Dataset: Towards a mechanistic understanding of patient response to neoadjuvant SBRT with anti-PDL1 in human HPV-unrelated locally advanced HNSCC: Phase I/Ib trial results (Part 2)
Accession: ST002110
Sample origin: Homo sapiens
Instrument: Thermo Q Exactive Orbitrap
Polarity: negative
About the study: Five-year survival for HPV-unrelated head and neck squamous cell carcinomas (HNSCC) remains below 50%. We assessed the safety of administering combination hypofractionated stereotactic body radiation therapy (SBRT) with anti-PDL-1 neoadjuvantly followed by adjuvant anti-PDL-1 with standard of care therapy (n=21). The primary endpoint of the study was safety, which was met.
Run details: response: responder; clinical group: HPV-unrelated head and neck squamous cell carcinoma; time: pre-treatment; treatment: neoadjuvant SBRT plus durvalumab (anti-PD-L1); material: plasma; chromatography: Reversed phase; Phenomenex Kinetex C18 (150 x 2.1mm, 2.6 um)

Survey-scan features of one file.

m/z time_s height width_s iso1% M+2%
326.759 38 2.6e6 1 - -
272.795 38 2.3e6 1 - -
328.757 38 2.1e6 1 - -
286.772 38 2.0e6 1 - -
212.839 38 1.8e6 1 - -
154.880 38 1.8e6 1 - -
282.778 38 1.7e6 1 - -
384.718 38 1.4e6 1 - -
386.715 38 1.4e6 1 - -
324.762 38 1.3e6 1 - -
444.674 38 1.2e6 1 - -
442.677 38 1.2e6 1 - -
342.733 38 1.0e6 1 - -
518.606 38 9.6e5 1 - -
330.754 38 9.6e5 1 - -
344.730 38 9.1e5 1 - -
458.651 38 9.1e5 1 - -
500.635 38 7.5e5 1 - -
400.692 38 7.5e5 1 - -
402.689 38 7.3e5 1 - -
341.999 38 6.9e5 3 - -
226.816 38 5.7e5 1 - -
224.819 38 4.1e5 1 - -
168.857 38 4.0e5 1 - -
274.792 38 3.3e5 1 - -
401.953 38 2.7e5 1 - -
292.828 38 2.1e5 1 - -
146.982 39 1.4e7 1 - -
148.979 39 4.6e6 1 - -
108.901 39 3.0e6 2 - -
110.898 39 2.1e6 2 - -
278.830 39 1.6e6 1 - -
276.833 39 1.2e6 1 - -
292.845 39 1.1e6 1 - -
290.848 39 8.0e5 1 - -
218.873 39 6.3e5 1 - -
234.886 39 5.8e5 1 - -
220.871 39 5.5e5 1 - -
232.889 39 5.4e5 1 - -
294.842 39 5.0e5 1 - -
160.914 39 4.2e5 2 - -
286.861 39 3.6e5 1 - -
89.023 39 9.0e7 2 3 1
116.971 39 1.4e7 2 2 35
102.955 39 1.0e7 2 - -
201.037 39 8.5e6 1 - -
157.011 39 5.0e6 2 4 -
104.952 39 3.4e6 2 - -
128.034 39 1.8e6 2 - -
203.020 39 1.0e6 1 - -
80.915 39 1.0e6 1 - -
78.917 39 8.8e5 2 - -
324.921 39 7.1e5 1 - -
242.918 39 6.6e5 1 - -
316.890 39 6.3e5 1 - -
300.877 39 6.3e5 1 - -
256.934 39 6.2e5 1 - -
338.937 39 5.9e5 1 - -
326.918 39 4.4e5 1 - -
258.931 39 4.4e5 1 - -
244.915 39 4.3e5 1 - -
340.934 39 4.3e5 1 - -
174.930 39 4.0e5 1 - -
228.902 39 3.7e5 1 - -
205.017 39 3.6e5 1 - -
257.075 39 3.4e5 1 - -
176.927 39 3.0e5 1 - -
162.911 39 2.7e5 2 - -
103.951 39 2.1e5 1 - -
215.032 39 2.2e7 1 7 34
87.007 39 8.1e6 2 3 -
145.061 39 6.7e6 2 5 -
171.026 39 5.7e6 1 5 -
269.088 39 4.5e6 1 - -
124.006 39 2.1e6 2 - -
280.979 39 1.2e6 1 - -
266.963 39 1.2e6 1 - -
348.966 39 1.2e6 1 - -
362.982 39 9.9e5 1 - -
198.975 39 9.7e5 1 - -
184.959 39 7.2e5 1 - -
213.017 39 5.5e5 1 - -
169.011 39 5.3e5 1 - -
145.998 39 5.2e5 1 - -
253.030 39 5.2e5 1 - -
335.034 39 5.2e5 2 - -
334.950 39 5.2e5 1 - -
252.947 39 5.0e5 1 - -
430.969 39 4.5e5 1 - -
444.985 39 4.1e5 1 - -
282.976 39 4.0e5 1 - -
364.940 39 4.0e5 1 - -
104.034 39 3.9e5 2 - -
186.037 39 3.7e5 1 - -
378.956 39 3.6e5 1 - -
321.018 39 3.5e5 1 - -
164.956 39 3.4e5 2 - -
154.995 39 3.4e5 1 - -
296.952 39 3.3e5 1 - -
131.045 39 3.2e5 2 - -
416.953 39 3.1e5 1 - -
282.937 39 2.9e5 1 - -
183.015 39 2.9e5 2 - -
417.037 39 2.8e5 1 - -
350.963 39 2.7e5 1 - -
403.021 39 2.6e5 1 - -
364.978 39 2.6e5 1 - -
267.072 39 2.2e5 1 - -
186.956 39 2.2e5 1 - -
350.924 39 2.1e5 1 - -
320.935 39 2.0e5 1 - -
141.016 40 4.2e7 5 4 1
167.020 40 3.6e7 1 5 -
127.000 40 2.4e7 7 4 1
179.055 40 2.0e7 2 6 1
103.039 40 6.3e6 2 4 -
225.061 40 4.5e6 2 7 20
223.019 40 4.0e6 4 7 -
305.023 40 3.8e6 4 - -
101.023 40 3.8e6 2 4 -
291.007 40 3.3e6 6 7 -
161.044 40 3.2e6 2 6 -
119.034 40 3.2e6 2 5 -
113.023 40 3.1e6 2 4 -
71.012 40 2.8e6 2 - -
209.004 40 2.7e6 6 6 -
88.039 40 2.5e6 2 - -
143.034 40 2.3e6 2 5 -
239.077 40 2.2e6 2 9 -
373.010 40 2.2e6 6 8 -
387.026 40 1.9e6 2 8 -
170.042 40 1.0e6 2 - -
359.119 40 9.7e5 1 - -
312.823 40 9.2e5 5 - -
118.050 40 8.9e5 2 - -
177.039 40 8.2e5 1 - -
455.014 40 8.1e5 6 11 -
156.027 40 7.9e5 1 - -
185.042 40 7.8e5 1 - -
131.034 40 7.7e5 2 - -
321.080 40 7.5e5 1 - -
469.029 40 7.3e5 2 - -
74.023 40 7.2e5 2 - -
403.000 40 6.4e5 6 - -
213.049 40 6.3e5 2 - -
249.024 40 6.0e5 1 - -
149.044 40 5.9e5 2 - -
283.103 40 4.8e5 1 - -
168.017 40 4.8e5 1 - -
537.017 40 4.5e5 5 - -
235.008 40 4.1e5 1 - -
115.050 40 3.9e5 3 - -
238.994 40 3.6e5 6 - -
159.029 40 2.9e5 1 - -
85.028 40 2.8e5 2 - -
446.943 40 2.7e5 1 - -
460.958 40 2.7e5 1 - -
268.104 40 2.6e5 1 - -
131.081 40 2.5e5 2 - -
325.125 40 2.4e5 1 - -
175.024 40 2.3e5 1 - -
174.087 40 2.3e5 1 - -
261.059 40 2.3e5 1 - -
277.033 40 2.0e5 1 - -
125.023 40 2.0e5 1 - -
512.972 40 1.9e5 1 - -
485.003 40 3.6e5 5 - -
307.065 40 3.4e5 2 - -
551.032 40 2.2e5 4 - -
154.061 40 1.3e6 2 - -
114.055 41 3.4e6 1 - -
197.031 41 3.3e6 1 - -
223.082 41 2.4e6 1 9 -
209.066 41 1.5e6 1 - -
196.058 41 9.3e5 1 - -
163.060 41 7.7e5 1 - -
182.043 41 6.9e5 1 - -
199.037 41 3.5e5 1 - -
129.054 41 1.2e7 1 - -
130.086 41 1.1e7 1 - -
116.070 41 8.1e6 1 - -
230.012 41 5.0e6 1 - -
198.074 41 3.5e6 1 - -
117.054 41 3.2e6 1 - -
115.039 41 2.8e6 1 - -
326.088 41 2.2e6 1 - -
184.058 41 1.7e6 1 - -
260.023 41 6.1e5 1 - -
173.994 41 5.0e5 1 - -
121.028 41 4.1e5 3 - -
100.021 41 3.7e5 1 - -
135.030 41 3.1e5 2 - -
181.070 41 2.2e5 2 - -
334.050 41 2.0e5 2 - -
164.071 41 1.4e6 2 10 -
232.059 41 2.0e5 2 - -
203.082 42 5.6e5 4 11 -
276.992 42 2.1e6 7 7 2
156.990 42 1.7e6 7 4 7
358.995 42 1.6e6 6 9 -
194.988 42 1.2e6 8 4 -
142.974 42 1.1e6 8 3 -
388.984 42 9.3e5 6 11 7
306.981 42 8.5e5 6 8 7
374.969 42 7.6e5 6 8 6
320.997 42 7.3e5 6 8 7
440.998 42 7.2e5 6 12 -
470.987 42 6.1e5 6 11 -
292.966 42 5.1e5 6 - -
426.982 42 4.8e5 5 - -
538.975 42 4.4e5 6 16 9
523.001 42 3.9e5 6 15 -
442.956 42 3.6e5 5 - -
524.959 42 3.5e5 4 - -
552.991 42 3.5e5 6 15 9
508.985 42 2.8e5 6 13 -
620.978 42 2.5e5 5 17 11
606.963 42 2.2e5 4 16 -
510.943 42 2.2e5 4 13 -
486.961 42 2.2e5 5 - -
404.958 42 2.1e5 6 - -
494.970 42 2.0e5 4 - -
554.949 42 1.9e5 4 15 19
344.979 43 9.7e5 5 7 -
456.972 43 5.4e5 6 12 9
360.953 43 4.6e5 5 10 -
145.097 43 3.6e5 8 - -
412.967 43 2.5e5 4 - -
390.943 43 2.0e5 4 - -
262.976 45 1.0e6 5 - -
330.964 45 4.3e5 5 6 -
278.950 45 2.7e5 5 - -
346.937 45 2.1e5 5 - -
248.960 45 5.1e5 5 5 -
180.972 46 5.1e5 6 - -
112.984 46 7.3e6 9 2 1
99.005 46 6.9e5 5 - -
128.958 46 4.9e5 5 - -
166.993 46 2.7e5 5 - -
181.009 46 2.2e5 3 - -
234.981 46 2.0e5 3 - -
84.989 48 7.0e5 7 - -
218.949 48 5.9e5 4 3 -
234.924 48 3.8e5 4 - -
152.977 48 3.3e5 5 - -
232.965 48 2.4e5 4 - -
258.942 48 2.1e5 3 - -
190.954 49 4.4e5 5 2 7
206.928 49 2.5e5 5 - -
162.959 50 3.2e5 5 - -
100.998 52 2.7e5 9 - -
180.066 53 7.0e5 2 8 -
130.086 53 4.3e6 3 7 -
198.074 53 2.6e5 3 7 -
134.893 56 7.1e5 48 - -
136.890 60 2.4e5 26 - -
94.979 61 2.5e5 52 - -
91.029 67 2.3e5 22 - -
75.007 72 2.4e5 55 - -
230.012 75 2.6e5 5 8 5
164.071 81 8.4e5 15 9 -
129.054 81 1.2e6 15 6 -
126.904 85 4.6e6 57 - -
98.023 85 3.7e5 51 - -
380.714 85 2.9e5 40 - -
92.024 85 2.6e5 53 - -
85.003 85 2.3e5 46 3 -
91.029 85 2.0e5 13 - -
74.023 98 2.2e5 48 - -
115.050 99 4.4e5 40 - -
113.034 99 3.5e5 49 - -
68.013 103 4.5e5 54 - -
86.023 103 3.2e5 56 - -
263.104 103 3.1e5 2 - -
203.082 104 1.9e7 1 12 1
172.990 104 1.8e7 1 7 4
83.024 104 2.6e6 18 3 -
103.013 104 1.3e6 18 2 -
121.028 104 1.2e6 2 6 -
271.070 104 9.0e5 1 13 -
312.823 104 8.2e5 55 2 -
109.039 104 5.5e5 18 5 -
91.029 104 3.6e5 13 5 -
82.028 104 3.4e5 20 4 25
97.039 104 3.2e5 20 - -
246.075 104 3.0e5 1 - -
202.050 104 3.0e5 1 - -
174.055 104 2.4e5 1 - -
204.066 104 2.4e5 1 - -
129.054 104 2.1e5 4 - -
116.049 104 1.9e5 1 - -
224.061 104 6.0e6 1 22 -
212.002 104 5.4e6 1 - -
225.069 104 8.5e5 1 22 -
541.265 104 5.3e5 1 31 -
225.059 104 4.3e5 1 - -
179.056 104 2.3e5 1 - -
150.055 104 5.6e6 1 8 -
215.128 104 5.2e5 1 10 -
206.942 104 3.1e5 23 - -
256.155 104 3.0e5 2 16 -
178.066 104 2.7e5 1 17 -
311.666 104 2.4e5 1 - -
188.951 104 2.3e5 1 - -
539.249 104 2.2e5 1 - -
257.139 104 2.0e5 3 10 -
187.006 105 3.3e7 1 7 4
116.927 105 1.3e6 66 - -
254.623 105 7.1e5 1 35 -
263.628 105 6.8e5 1 26 -
107.048 105 3.3e5 1 - -
270.171 105 2.8e5 2 - -
185.074 105 2.4e5 2 - -
124.050 105 2.3e5 19 - -
115.075 105 2.1e5 11 7 -
279.614 105 2.0e5 1 - -
188.006 105 1.9e5 1 - -
157.122 105 1.9e5 32 - -
168.988 105 1.1e6 2 - -
157.086 105 4.8e5 2 7 -
212.979 105 4.8e5 2 - -
223.110 105 4.5e5 2 - -
280.622 105 2.6e5 2 - -
255.631 106 1.2e6 2 28 -
174.955 106 9.5e5 3 3 -
188.971 106 5.7e5 3 3 -
202.987 106 3.3e5 3 5 -
245.049 106 2.1e5 2 - -
413.200 106 3.0e5 2 - -
213.022 107 5.2e5 1 - -
221.081 107 3.4e5 2 - -
464.301 107 3.0e5 2 27 -
159.102 107 4.9e5 2 8 -
214.144 108 5.6e5 2 12 -
367.158 108 8.9e6 2 22 -
239.078 108 5.8e6 5 4 6
285.083 108 4.0e6 5 9 6
299.099 108 1.5e6 5 9 6
185.118 108 6.7e5 2 10 -
299.044 108 6.2e5 3 - -
275.054 108 5.6e5 5 - -
240.077 108 3.8e5 5 22 6
215.128 108 2.8e5 2 - -
505.208 108 2.7e5 2 - -
277.051 108 2.2e5 5 - -
397.205 108 9.5e5 2 23 -
343.140 108 7.5e5 2 18 -
371.190 108 4.5e5 2 19 -
297.134 108 4.3e5 2 16 -
357.156 108 2.4e5 2 - -
369.174 109 2.7e6 2 20 4
183.138 109 3.2e5 2 - -
448.307 110 5.2e5 2 27 -
239.091 110 5.7e6 1 13 -
507.223 110 1.5e6 2 28 -
228.160 110 8.7e5 2 13 -
253.108 110 7.9e5 2 30 -
134.893 110 5.5e5 5 - -
195.102 110 3.0e5 2 - -
146.024 110 2.1e5 4 8 -
173.117 111 7.2e5 2 8 -
171.102 111 5.6e5 8 9 -
540.331 111 5.6e5 4 27 5
554.346 111 2.5e5 5 - -
519.223 112 2.2e5 2 27 -
221.121 112 1.4e6 10 8 3
207.105 112 5.0e5 10 - -
144.044 113 9.2e5 2 8 -
229.144 113 5.4e5 2 12 -
241.144 113 3.2e5 3 13 -
242.176 113 7.6e6 2 15 -
568.362 113 4.8e5 9 28 6
449.255 113 3.7e5 1 27 -
507.223 113 3.7e5 2 30 -
582.378 113 2.6e5 8 31 6
277.184 115 5.4e5 2 14 4
187.133 115 2.7e5 2 - -
265.148 116 2.1e6 2 13 -
297.153 116 4.3e5 2 17 -
619.289 116 2.6e5 2 30 -
291.200 116 3.0e5 3 16 -
243.160 117 1.2e6 2 14 -
311.169 117 9.5e5 2 17 4
267.124 118 7.7e5 2 16 -
540.331 118 2.2e6 3 29 5
554.346 118 1.9e6 3 28 6
325.184 118 1.0e6 2 18 4
165.091 119 3.2e5 3 11 -
339.200 119 5.1e5 2 21 4
293.176 121 3.6e5 2 19 -
566.346 121 3.4e5 3 30 -
580.362 121 2.5e5 3 29 -
143.107 123 1.9e5 4 8 -
100.998 127 7.4e5 15 - -
157.122 128 6.8e5 2 - -
103.016 129 3.6e5 4 - -
99.019 131 9.8e5 18 - -
69.008 131 4.4e5 18 - -
110.035 131 2.7e5 18 - -
138.030 131 2.7e5 18 - -
